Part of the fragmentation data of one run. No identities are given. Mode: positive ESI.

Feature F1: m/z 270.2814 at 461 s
270.280 <1000>
111.084 <60>
95.049 <56>
139.074 <51>
251.239 <45>
254.739 <31>

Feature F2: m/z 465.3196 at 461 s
465.324 <1000>
463.342 <119>
105.077 <88>
151.100 <84>
187.149 <80>
283.034 <75>
297.279 <73>
447.230 <73>
219.924 <69>
203.184 <67>
300.066 <67>
180.082 <65>
215.180 <65>
233.046 <65>
205.154 <62>
339.270 <62>
444.355 <62>
157.119 <60>

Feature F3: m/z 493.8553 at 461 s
283.264 <1000>
89.060 <145>
284.261 <138>
309.281 <73>
477.363 <72>
98.987 <61>
433.332 <60>
485.344 <54>
117.086 <53>
177.115 <52>
259.113 <52>
261.135 <51>
133.083 <48>
155.102 <48>
255.236 <46>
137.095 <39>
149.133 <37>
276.156 <37>

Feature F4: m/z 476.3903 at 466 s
309.282 <1000>
310.279 <169>
309.236 <138>
474.305 <112>
283.264 <101>
460.371 <94>
459.380 <67>
266.231 <58>
474.838 <58>
95.080 <55>
452.297 <54>
119.082 <52>
137.135 <52>
419.238 <50>
297.280 <47>
111.084 <45>
196.120 <45>
277.268 <45>

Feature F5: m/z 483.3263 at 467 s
481.350 <1000>
483.332 <273>
481.278 <43>

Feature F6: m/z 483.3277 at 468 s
481.349 <1000>
483.330 <288>
87.044 <25>
168.110 <23>
310.292 <22>

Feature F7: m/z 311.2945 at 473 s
311.298 <1000>
83.084 <192>
270.276 <150>
309.324 <150>
97.097 <94>
111.117 <87>
271.259 <87>
309.266 <84>
218.863 <60>
105.071 <58>
153.060 <45>

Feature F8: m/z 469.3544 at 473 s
469.352 <1000>
171.141 <244>
227.202 <189>
467.373 <87>
311.293 <65>
80.057 <62>
117.096 <62>
131.088 <52>
123.114 <51>
440.242 <46>
133.088 <43>
329.348 <41>
427.274 <41>
95.086 <40>
99.121 <40>
206.097 <39>
384.224 <39>
162.131 <36>

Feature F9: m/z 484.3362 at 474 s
311.297 <1000>
482.359 <141>
133.087 <132>
166.091 <107>
481.266 <86>
165.087 <76>
160.142 <73>
201.110 <73>
210.113 <73>
233.163 <73>
481.344 <73>
366.348 <67>
468.390 <65>
109.098 <63>
85.100 <59>
351.205 <59>
383.193 <57>
225.054 <55>

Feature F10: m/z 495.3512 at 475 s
311.295 <1000>
89.059 <311>
133.087 <244>
312.298 <234>
177.113 <192>
221.138 <67>
171.141 <37>
267.266 <31>
87.045 <30>
134.091 <30>
109.099 <29>
199.124 <27>
155.101 <22>

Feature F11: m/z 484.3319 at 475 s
311.295 <1000>
312.298 <188>
133.089 <69>
267.263 <66>
177.112 <59>
481.354 <58>
227.199 <51>
171.139 <50>
481.272 <35>
279.722 <32>
355.319 <29>
283.268 <29>
421.228 <29>
214.132 <27>
144.078 <26>
481.462 <26>
166.094 <26>
482.343 <25>

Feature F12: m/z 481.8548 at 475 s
311.295 <1000>
312.301 <153>
89.060 <150>
95.088 <74>
133.087 <60>
343.246 <46>
227.197 <45>
480.312 <38>
87.046 <35>
221.140 <35>
267.268 <34>
268.267 <34>
283.191 <32>
321.736 <32>
166.083 <31>
190.117 <31>
240.130 <31>
272.174 <28>

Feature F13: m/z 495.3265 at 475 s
495.323 <1000>
311.294 <988>
89.059 <243>
312.298 <235>
177.112 <144>
133.085 <140>
87.043 <48>
155.102 <45>
313.303 <43>
221.139 <34>
267.271 <34>
85.101 <28>
227.203 <25>
188.107 <24>
171.140 <22>
134.088 <21>

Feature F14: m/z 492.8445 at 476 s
311.295 <1000>
89.060 <202>
312.295 <177>
133.085 <120>
177.112 <102>
87.045 <41>
146.095 <39>
171.138 <35>
109.101 <32>
95.086 <27>
81.069 <25>
267.267 <25>
85.102 <24>
297.283 <23>
124.082 <21>

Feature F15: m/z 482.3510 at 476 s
311.295 <1000>
312.298 <229>
133.085 <114>
267.267 <90>
89.060 <85>
85.102 <51>
480.299 <45>
313.301 <44>
109.101 <40>
177.113 <37>
210.115 <30>
87.048 <29>
90.064 <25>
95.085 <25>
171.138 <25>
421.242 <25>
188.102 <24>
103.041 <23>

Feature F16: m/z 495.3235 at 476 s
495.323 <1000>
311.295 <581>
312.298 <141>
133.087 <135>
177.112 <102>
89.059 <88>
221.137 <27>
267.269 <24>
124.082 <17>
146.097 <17>
83.086 <17>
313.298 <17>
155.099 <15>
493.345 <15>
107.069 <13>
87.043 <12>

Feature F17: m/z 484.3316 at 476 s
311.294 <1000>
312.301 <134>
133.085 <60>
85.101 <59>
481.352 <54>
177.111 <53>
268.272 <52>
377.214 <48>
188.106 <46>
166.090 <45>
210.117 <45>
95.086 <35>
299.221 <34>
81.073 <30>
249.250 <30>
313.299 <28>
413.254 <23>
221.135 <22>

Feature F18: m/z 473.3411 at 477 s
311.294 <1000>
133.085 <307>
312.297 <269>
89.060 <211>
177.113 <133>
221.136 <62>
87.044 <43>
171.137 <41>
227.195 <41>
199.170 <38>
327.202 <31>
471.328 <31>
267.268 <30>
107.068 <29>
109.102 <28>
83.088 <24>
283.268 <24>
340.198 <24>

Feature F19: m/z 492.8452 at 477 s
311.294 <1000>
312.297 <235>
133.088 <180>
89.059 <157>
267.273 <95>
484.334 <53>
239.153 <46>
283.264 <46>
221.137 <46>
87.045 <44>
313.301 <43>
80.055 <40>
177.109 <38>
353.220 <34>
113.136 <32>
227.204 <31>
263.030 <31>
171.143 <29>

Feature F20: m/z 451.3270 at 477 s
311.294 <1000>
133.088 <378>
312.301 <257>
89.060 <254>
177.119 <156>
171.140 <154>
228.208 <66>
309.189 <63>
221.140 <60>
313.300 <56>
183.179 <43>
265.162 <43>
172.136 <42>
87.044 <40>
227.200 <39>
207.133 <35>
80.056 <33>
283.279 <29>

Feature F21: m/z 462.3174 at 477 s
311.295 <1000>
312.299 <248>
89.061 <167>
221.140 <118>
133.085 <104>
267.270 <99>
377.216 <79>
95.086 <75>
126.023 <62>
97.098 <50>
171.133 <48>
241.137 <46>
297.270 <45>
99.074 <43>
333.186 <41>
257.188 <40>
166.089 <39>
137.132 <38>

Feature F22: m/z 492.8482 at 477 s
311.295 <1000>
133.085 <234>
312.299 <131>
177.113 <83>
89.059 <49>
297.284 <40>
85.103 <38>
199.127 <38>
227.199 <37>
283.266 <37>
343.253 <35>
98.985 <35>
351.193 <30>
222.141 <30>
124.082 <27>
168.111 <25>
471.317 <25>
491.313 <25>

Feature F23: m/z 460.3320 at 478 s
311.293 <1000>
267.273 <257>
312.296 <202>
133.087 <136>
89.061 <130>
458.285 <79>
166.098 <77>
83.085 <73>
458.811 <70>
221.143 <60>
98.106 <50>
209.139 <50>
239.093 <50>
177.110 <49>
85.102 <46>
111.116 <45>
134.088 <45>
125.138 <43>

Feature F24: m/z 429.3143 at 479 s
311.294 <1000>
133.087 <301>
89.060 <286>
312.300 <218>
177.111 <135>
426.772 <91>
155.101 <79>
267.277 <73>
227.198 <69>
241.138 <67>
199.175 <59>
311.256 <57>
109.101 <49>
171.144 <47>
95.085 <46>
124.083 <46>
247.009 <41>
218.092 <40>

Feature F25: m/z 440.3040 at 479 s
311.294 <1000>
381.308 <193>
272.236 <179>
95.068 <159>
95.089 <159>
292.207 <145>
339.117 <135>
365.268 <126>
383.314 <126>
267.272 <121>
285.066 <116>
312.288 <116>
147.062 <111>
153.096 <106>
227.149 <106>
260.085 <101>
333.193 <97>
276.140 <87>

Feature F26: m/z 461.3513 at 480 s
283.265 <1000>
311.292 <401>
284.263 <154>
393.690 <86>
267.261 <73>
312.304 <73>
89.060 <61>
133.082 <58>
153.165 <55>
147.108 <53>
227.199 <53>
85.099 <50>
221.137 <48>
239.154 <48>
379.273 <48>
243.163 <46>
311.253 <45>
171.098 <43>

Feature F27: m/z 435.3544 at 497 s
98.984 <1000>
311.295 <710>
116.998 <90>
433.302 <77>
312.296 <65>
267.174 <54>
326.863 <52>
98.933 <47>
313.302 <47>
99.080 <41>
164.990 <36>
311.247 <36>
425.187 <34>
185.097 <33>
182.976 <32>
335.326 <32>
229.000 <29>
99.118 <28>

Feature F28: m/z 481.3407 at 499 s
481.347 <1000>
312.294 <154>
283.266 <149>
455.950 <149>
98.980 <144>
273.185 <139>
162.907 <135>
478.364 <125>
479.250 <120>
311.261 <115>
269.281 <106>
169.143 <101>
479.339 <96>
454.075 <91>
175.126 <82>
329.301 <82>

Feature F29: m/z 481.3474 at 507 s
481.345 <1000>
464.419 <101>
479.284 <93>
464.305 <90>
191.090 <87>
443.405 <87>
460.402 <82>
199.173 <76>
377.111 <71>
125.098 <68>
199.159 <68>
436.345 <65>
479.212 <65>
115.066 <63>
203.130 <63>
315.136 <63>
123.003 <60>
201.147 <60>

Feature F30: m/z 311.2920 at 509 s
311.291 <1000>
149.133 <101>
271.279 <93>
163.147 <86>
309.127 <86>
269.275 <80>
159.119 <67>
133.087 <62>
283.178 <57>
127.108 <47>

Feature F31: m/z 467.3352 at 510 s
467.332 <1000>
465.222 <82>
227.198 <78>
323.271 <77>
464.803 <74>
465.313 <74>
448.417 <72>
465.354 <69>
339.328 <67>
411.245 <64>
356.186 <60>
129.070 <49>
465.275 <47>
341.285 <44>
222.082 <42>
244.036 <42>
262.105 <42>
198.851 <39>

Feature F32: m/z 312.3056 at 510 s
91.053 <1000>
310.325 <1000>
269.306 <943>
105.044 <829>
200.881 <800>
81.031 <714>
85.103 <714>
270.291 <629>
194.147 <571>

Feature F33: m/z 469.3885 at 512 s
467.332 <1000>
469.386 <826>
89.062 <47>
434.777 <44>
467.249 <42>
452.360 <38>
239.114 <37>
165.098 <35>
406.136 <34>
143.143 <33>
238.177 <33>
466.368 <33>
149.137 <32>
152.999 <30>
311.298 <30>
410.856 <29>
111.113 <27>
467.540 <27>

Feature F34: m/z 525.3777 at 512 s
525.376 <1000>
522.598 <232>
522.380 <148>
81.030 <131>
523.615 <115>
518.218 <103>
241.133 <96>
291.243 <84>
368.323 <84>
231.190 <77>
94.060 <75>
205.101 <63>
116.070 <59>
311.280 <54>
407.002 <52>
346.361 <49>
345.364 <47>
237.162 <44>

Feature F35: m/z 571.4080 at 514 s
569.403 <1000>
173.154 <212>
81.030 <119>
115.112 <116>
117.089 <79>
231.200 <62>
569.337 <49>
568.415 <49>
485.347 <46>
174.158 <45>
227.201 <43>
250.209 <42>
145.084 <41>
275.102 <40>
214.154 <39>
387.271 <38>
255.245 <37>
233.178 <35>

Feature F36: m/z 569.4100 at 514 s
569.403 <1000>
566.413 <182>
81.032 <168>
173.155 <159>
227.202 <99>
117.090 <91>
115.114 <85>
185.135 <77>
214.157 <72>
275.103 <66>
283.283 <66>
289.242 <61>
233.176 <59>
567.421 <49>
231.202 <47>
448.345 <45>
205.112 <41>
101.094 <40>

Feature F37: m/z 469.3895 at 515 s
469.389 <1000>
467.336 <302>
107.088 <41>
467.251 <38>
467.167 <36>
466.308 <35>
153.163 <34>
126.024 <28>
229.216 <27>
237.131 <24>
115.075 <23>
295.257 <23>
313.254 <22>
408.220 <21>
149.094 <20>
358.178 <20>
367.708 <19>
372.831 <19>

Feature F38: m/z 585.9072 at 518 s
227.201 <1000>
585.908 <106>
183.175 <101>
199.174 <101>
228.205 <83>
582.396 <76>
582.928 <76>
583.310 <57>
309.283 <52>
405.365 <52>
255.252 <49>
86.062 <44>
157.122 <41>
184.103 <41>
160.123 <36>
108.089 <35>
583.910 <33>
304.217 <32>

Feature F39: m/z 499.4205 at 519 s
160.076 <1000>
497.380 <507>
499.425 <399>
161.080 <167>
177.102 <141>
98.983 <35>
482.390 <35>
132.079 <23>
483.410 <23>
117.053 <22>
142.065 <21>

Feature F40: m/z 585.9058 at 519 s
227.201 <1000>
228.203 <168>
585.913 <134>
283.264 <72>
582.893 <72>
582.362 <65>
309.282 <61>
558.038 <56>
109.102 <52>
525.402 <51>
558.003 <50>
582.404 <50>
583.417 <46>
309.190 <42>
163.953 <39>
172.121 <39>
265.167 <39>
342.742 <39>

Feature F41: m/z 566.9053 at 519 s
227.199 <1000>
228.204 <122>
282.281 <119>
133.088 <113>
117.089 <94>
177.114 <85>
199.170 <77>
311.294 <74>
183.177 <73>
299.303 <72>
310.311 <70>
199.131 <67>
89.059 <63>
564.893 <55>
183.125 <47>
271.147 <46>
200.143 <45>
123.117 <44>

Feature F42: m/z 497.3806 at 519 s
160.076 <1000>
497.379 <754>
177.099 <94>
98.984 <85>
161.079 <46>
495.389 <38>
483.399 <36>
495.239 <36>
157.138 <35>
132.079 <34>
359.266 <29>
121.101 <27>
382.994 <27>
495.296 <27>
439.389 <26>
81.070 <25>
465.372 <24>
366.367 <24>

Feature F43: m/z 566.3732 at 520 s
227.200 <1000>
566.374 <806>
228.202 <178>
310.311 <86>
327.337 <82>
117.092 <64>
255.240 <60>
282.282 <56>
283.268 <55>
135.118 <49>
95.085 <46>
177.112 <44>
203.124 <43>
233.174 <42>
299.299 <42>
310.248 <42>
175.136 <39>
514.177 <38>

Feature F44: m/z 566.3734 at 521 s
566.375 <1000>
227.201 <357>
228.206 <174>
310.318 <95>
563.896 <78>
564.397 <59>
283.274 <56>
199.169 <54>
282.278 <46>
311.292 <46>
563.333 <40>
117.089 <36>
563.385 <36>
117.059 <31>
199.131 <30>
250.255 <29>
429.432 <26>
284.272 <25>

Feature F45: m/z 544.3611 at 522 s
544.358 <1000>
227.200 <533>
175.133 <110>
228.205 <110>
321.750 <104>
183.174 <98>
89.061 <97>
542.392 <90>
235.170 <72>
334.249 <69>
541.399 <69>
199.173 <63>
247.827 <62>
85.104 <56>
283.266 <51>
209.053 <50>
377.073 <50>
380.736 <50>

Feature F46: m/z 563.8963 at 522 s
227.201 <1000>
310.311 <454>
561.329 <307>
228.203 <300>
282.284 <281>
563.900 <210>
560.389 <190>
117.092 <171>
255.227 <171>
87.042 <163>
311.307 <156>
323.211 <154>
561.516 <137>
239.240 <110>
291.220 <107>
299.300 <105>
150.127 <93>
148.079 <90>

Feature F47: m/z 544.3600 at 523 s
544.357 <1000>
227.200 <628>
117.094 <133>
541.394 <121>
183.176 <93>
228.202 <85>
211.124 <73>
226.189 <71>
244.161 <65>
133.086 <58>
449.944 <58>
542.344 <55>
252.262 <53>
494.121 <53>
541.882 <53>
203.126 <50>
257.111 <50>
149.137 <48>

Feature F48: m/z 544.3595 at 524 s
544.359 <1000>
227.203 <209>
117.092 <114>
283.261 <58>
541.371 <54>
183.174 <50>
229.076 <49>
203.131 <43>
542.382 <42>
175.141 <40>
116.076 <38>
186.128 <38>
190.906 <34>
243.143 <34>
272.228 <34>
256.263 <33>
85.099 <31>
533.875 <31>

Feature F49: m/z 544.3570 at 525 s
544.360 <1000>
541.533 <216>
227.200 <214>
175.134 <124>
303.237 <118>
108.085 <112>
244.169 <112>
228.201 <110>
216.132 <104>
117.089 <101>
227.808 <98>
262.230 <98>
287.163 <90>
186.121 <87>
283.257 <87>
229.142 <84>
441.297 <81>
157.122 <79>

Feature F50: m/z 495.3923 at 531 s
98.984 <1000>
457.336 <121>
436.368 <94>
267.152 <85>
493.287 <72>
392.663 <67>
453.305 <67>
289.153 <65>
262.187 <63>
375.250 <63>
121.105 <61>
171.008 <61>
330.106 <61>
257.224 <58>
432.088 <58>
435.360 <58>
284.255 <56>
447.391 <56>

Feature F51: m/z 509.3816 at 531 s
509.377 <1000>
160.075 <103>
130.078 <78>
262.252 <74>
85.097 <70>
228.139 <70>
194.067 <68>
293.293 <65>
227.024 <59>
470.405 <57>
282.281 <55>
142.068 <53>
155.143 <53>
191.074 <53>
227.210 <53>
231.071 <53>
134.058 <51>
393.210 <51>

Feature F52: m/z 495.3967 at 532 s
98.984 <1000>
267.173 <182>
457.334 <177>
116.996 <169>
435.358 <120>
436.370 <100>
87.044 <95>
109.103 <78>
177.098 <67>
268.185 <53>
244.042 <52>
99.989 <50>
133.102 <48>
243.111 <47>
450.347 <45>
160.074 <43>
270.183 <43>
311.188 <43>

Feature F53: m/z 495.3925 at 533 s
98.985 <1000>
435.360 <252>
267.177 <178>
457.342 <144>
436.368 <106>
116.996 <49>
253.037 <49>
311.292 <42>
184.885 <38>
283.187 <38>
363.069 <38>
475.395 <38>
289.066 <33>
165.165 <32>
457.222 <31>
477.287 <31>
493.447 <31>
162.907 <30>

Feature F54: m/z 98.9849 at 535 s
98.985 <1000>
88.004 <50>

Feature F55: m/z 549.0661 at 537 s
117.091 <1000>
175.134 <815>
425.312 <208>
233.175 <182>
115.078 <162>
79.067 <129>
87.042 <129>
157.125 <109>
146.108 <106>
546.495 <99>
191.136 <92>
204.152 <92>
291.224 <92>
547.470 <92>
227.204 <86>
251.180 <86>
307.255 <83>
81.071 <79>

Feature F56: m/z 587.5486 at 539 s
587.557 <1000>
227.203 <195>
585.472 <176>
123.121 <152>
191.108 <136>
584.480 <122>
195.149 <119>
301.141 <119>
204.158 <116>
256.235 <109>
185.118 <106>
108.088 <103>
385.803 <103>
342.197 <99>
144.096 <96>
160.111 <96>
541.278 <96>
175.128 <93>

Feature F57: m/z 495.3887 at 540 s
98.984 <1000>
267.168 <210>
435.358 <199>
457.347 <91>
116.991 <86>
268.172 <67>
87.043 <63>
493.381 <54>
276.176 <50>
255.246 <47>
418.352 <45>
493.219 <45>
478.462 <44>
266.283 <43>
122.095 <41>
137.025 <38>
237.245 <38>
347.050 <38>

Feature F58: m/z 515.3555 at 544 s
515.357 <1000>
256.261 <198>
283.261 <195>
512.506 <188>
436.377 <122>
107.086 <109>
165.003 <109>
186.120 <109>
467.357 <99>
188.121 <92>
115.074 <89>
167.144 <83>
267.168 <83>
340.295 <76>
486.672 <76>
321.238 <73>
470.312 <69>
307.232 <66>

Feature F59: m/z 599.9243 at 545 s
255.232 <1000>
599.930 <512>
87.045 <433>
117.093 <340>
227.204 <256>
88.048 <214>
329.237 <214>
99.070 <191>
596.470 <177>
428.869 <172>
597.440 <158>
254.203 <153>
256.227 <153>
180.904 <149>
212.211 <149>
535.514 <149>
111.115 <144>
214.059 <144>

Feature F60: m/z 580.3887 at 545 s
580.390 <1000>
227.198 <245>
255.240 <195>
564.541 <117>
175.138 <115>
282.275 <113>
577.383 <108>
117.092 <104>
236.160 <99>
256.234 <97>
81.031 <91>
479.247 <78>
371.230 <69>
280.264 <67>
316.222 <67>
87.047 <63>
283.238 <63>
577.522 <63>

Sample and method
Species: Homo sapiens
Mass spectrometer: maXis
Study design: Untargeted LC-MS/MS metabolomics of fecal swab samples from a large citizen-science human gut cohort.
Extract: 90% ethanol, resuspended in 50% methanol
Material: feces
Project: AmericanGut3K dataset
Tags: Fecal
MassIVE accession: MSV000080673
